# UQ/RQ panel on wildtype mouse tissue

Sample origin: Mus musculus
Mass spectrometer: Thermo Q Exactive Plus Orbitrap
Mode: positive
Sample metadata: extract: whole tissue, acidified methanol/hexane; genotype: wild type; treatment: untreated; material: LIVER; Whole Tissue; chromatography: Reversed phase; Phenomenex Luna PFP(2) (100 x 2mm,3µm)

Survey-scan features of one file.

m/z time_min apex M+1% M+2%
913.442 9.78 3.2e4 - -
915.447 9.78 3.4e4 - -
871.459 9.78 2.0e4 - -
605.549 9.78 3.5e4 49 -
755.557 9.78 1.8e4 - -
989.389 9.78 3.2e4 67 -
875.463 9.78 3.0e4 - -
993.388 9.78 2.5e4 - -
717.527 9.78 2.3e4 - -
952.322 9.78 2.3e4 - -
852.964 9.78 1.8e4 - -
991.390 9.79 4.1e4 - -
943.470 9.79 2.2e4 - -
895.724 9.79 1.7e4 - -
836.933 9.79 2.7e4 110 -
933.422 9.79 2.2e4 - -
736.499 9.79 1.6e4 - -
941.480 9.79 2.8e4 - -
932.448 9.79 2.6e4 - -
954.336 9.79 1.9e4 - -
828.941 9.79 1.7e4 - -
915.466 9.80 2.7e4 - -
832.457 9.80 2.1e4 - -
828.953 9.80 2.0e4 - -
811.520 9.80 1.8e4 - -
885.438 9.80 2.6e4 - -
828.412 9.80 2.2e4 - -
855.920 9.80 1.8e4 - -
817.444 9.80 1.7e4 - -
940.362 9.80 1.6e4 - -
784.572 9.80 4.3e4 - -
810.530 9.80 3.9e4 - -
950.301 9.80 3.5e4 80 -
867.452 9.80 2.7e4 - -
753.549 9.81 4.3e4 - -
914.449 9.81 2.8e4 - -
850.465 9.81 2.1e4 - -
928.350 9.81 1.8e4 - -
724.524 9.81 1.7e4 - -
879.395 9.81 4.0e4 - -
938.374 9.81 1.6e4 - -
797.596 9.81 2.4e4 - -
853.420 9.81 4.1e4 - -
772.583 9.81 2.6e4 - -
977.375 9.81 1.6e4 - -
986.295 9.82 2.7e4 70 -
736.497 9.82 1.5e4 - -
760.444 9.82 2.0e4 - -
779.571 9.82 1.8e4 - -
900.458 9.82 2.3e4 - -
862.425 9.83 3.6e4 - -
985.276 9.83 3.3e4 - -
765.149 9.83 2.5e4 - -
850.455 9.83 2.2e4 - -
885.435 9.83 2.1e4 - -
888.579 9.83 3.8e4 - -
879.389 9.83 3.3e4 - -
885.552 9.83 1.9e4 - -
775.393 9.84 4.2e4 - -
772.572 9.84 2.1e4 - -
871.451 9.84 2.0e4 - -
917.456 9.84 1.7e4 - -
875.453 9.84 1.7e4 - -
768.914 9.84 1.7e4 - -
879.396 9.84 3.5e4 - -
828.413 9.84 2.0e4 - -
889.575 9.84 2.0e4 - -
830.432 9.84 3.6e4 - -
854.932 9.84 1.6e4 - -
945.313 9.85 3.3e4 - -
795.568 9.85 2.0e4 - -
942.480 9.85 2.0e4 - -
840.435 9.85 3.3e4 - -
928.347 9.85 1.7e4 - -
941.490 9.85 4.1e4 - -
877.402 9.85 3.7e4 - -
867.449 9.86 2.0e4 - -
939.471 9.86 1.7e4 - -
915.454 9.86 2.1e4 - -
776.397 9.86 1.9e4 - -
799.496 9.86 1.5e4 - -
850.465 9.87 1.7e4 - -
845.464 9.87 1.7e4 - -
741.953 9.88 1.7e4 - -
837.555 9.88 1.7e4 - -
753.550 9.89 3.3e4 - -
938.368 9.89 1.7e4 - -
832.443 9.89 2.2e4 - -
886.421 9.89 2.4e4 - -
795.567 9.89 1.8e4 - -
849.476 9.90 2.9e4 - -
860.555 9.90 2.0e4 - -
891.463 9.90 1.6e4 - -
817.442 9.90 1.5e4 - -
823.434 9.90 2.5e4 - -
768.909 9.90 1.9e4 - -
954.342 9.90 1.7e4 - -
905.440 9.90 1.7e4 - -
844.442 9.91 2.6e4 - -
906.485 9.91 2.5e4 - -
847.459 9.91 2.2e4 - -
874.467 9.91 1.6e4 - -
832.454 9.91 1.8e4 - -
948.317 9.91 1.6e4 - -
831.433 9.91 3.1e4 - -
909.537 9.92 2.3e4 - -
764.896 9.92 3.8e4 - -
853.427 9.92 1.7e4 - -
947.318 9.92 1.7e4 - -
883.438 9.93 2.6e4 - -
862.438 9.93 2.6e4 - -
906.472 9.93 2.7e4 - -
905.443 9.93 1.5e4 - -
823.444 9.93 2.4e4 - -
844.455 9.93 2.8e4 - -
839.432 9.93 2.3e4 - -
837.551 9.93 1.8e4 - -
814.537 9.94 2.7e4 - -
754.557 9.94 2.2e4 - -
872.461 9.94 2.2e4 - -
876.556 9.94 3.9e4 - -
765.148 9.94 1.8e4 - -
764.978 9.94 1.7e4 - -
879.402 9.94 2.0e4 - -
844.447 9.95 2.4e4 - -
839.447 9.95 2.0e4 - -
703.562 9.95 1.7e4 - -
877.562 9.95 1.9e4 - -
784.500 9.95 2.5e4 - -
906.486 9.95 2.1e4 - -
860.552 9.96 1.8e4 - -
779.986 9.96 1.5e4 - -
784.576 9.96 4.2e4 - -
753.541 9.96 2.5e4 - -
837.561 9.96 2.3e4 - -
804.547 9.97 4.0e4 - -
835.530 9.97 1.7e4 - -
891.466 9.97 2.0e4 - -
850.468 9.97 1.6e4 - -
754.563 9.97 2.1e4 - -
778.572 9.98 3.6e4 26 -
904.592 9.98 3.4e4 - -
765.750 9.98 3.4e4 - -
902.577 9.98 1.6e4 - -
809.590 9.98 3.7e4 - -
765.234 9.98 3.4e4 - -
779.992 9.98 1.9e4 - -
868.458 9.98 1.6e4 - -
879.404 9.99 1.8e4 - -
877.397 9.99 2.5e4 - -
776.539 9.99 2.1e4 - -
911.557 9.99 1.6e4 - -
792.987 10.00 1.6e4 - -
753.542 10.00 2.2e4 - -
885.568 10.00 2.2e4 - -
811.513 10.00 1.8e4 - -
883.519 10.00 1.7e4 - -
914.481 10.00 1.7e4 - -
736.495 10.01 2.3e4 - -
867.442 10.02 4.1e4 - -
760.480 10.02 3.0e4 58 -
883.542 10.02 2.3e4 55 -
871.468 10.02 1.8e4 - -
934.423 10.02 2.9e4 62 62
624.848 10.02 1.5e4 - -
868.444 10.03 3.9e4 44 74
902.475 10.03 3.5e4 - -
893.465 10.03 2.9e4 69 -
911.564 10.03 2.2e4 - -
754.553 10.03 1.8e4 - -
846.471 10.03 1.6e4 - -
960.435 10.03 1.5e4 77 -
852.467 10.03 4.1e4 50 -
907.523 10.03 3.9e4 - -
779.549 10.03 3.1e4 - -
892.459 10.03 2.7e4 - -
883.534 10.03 2.6e4 - -
970.475 10.03 2.5e4 - -
890.443 10.03 2.2e4 - -
842.446 10.03 1.8e4 - -
971.466 10.03 1.6e4 - -
912.440 10.03 1.6e4 - -
954.417 10.03 3.2e4 53 40
920.463 10.03 2.6e4 - -
854.580 10.03 4.3e4 - -
879.494 10.03 1.6e4 - -
811.497 10.04 2.9e4 - -
858.516 10.04 1.6e4 - -
908.526 10.04 2.3e4 - -
902.576 10.05 2.8e4 - -
887.432 10.05 2.3e4 - -
800.451 10.06 2.3e4 58 -
867.453 10.06 1.6e4 - -
831.562 10.06 1.9e4 - -
820.563 10.06 1.6e4 - -
883.521 10.06 1.6e4 - -
850.478 10.07 3.3e4 47 -
820.442 10.07 3.0e4 - -
877.581 10.07 3.4e4 - -
809.600 10.07 3.2e4 - -
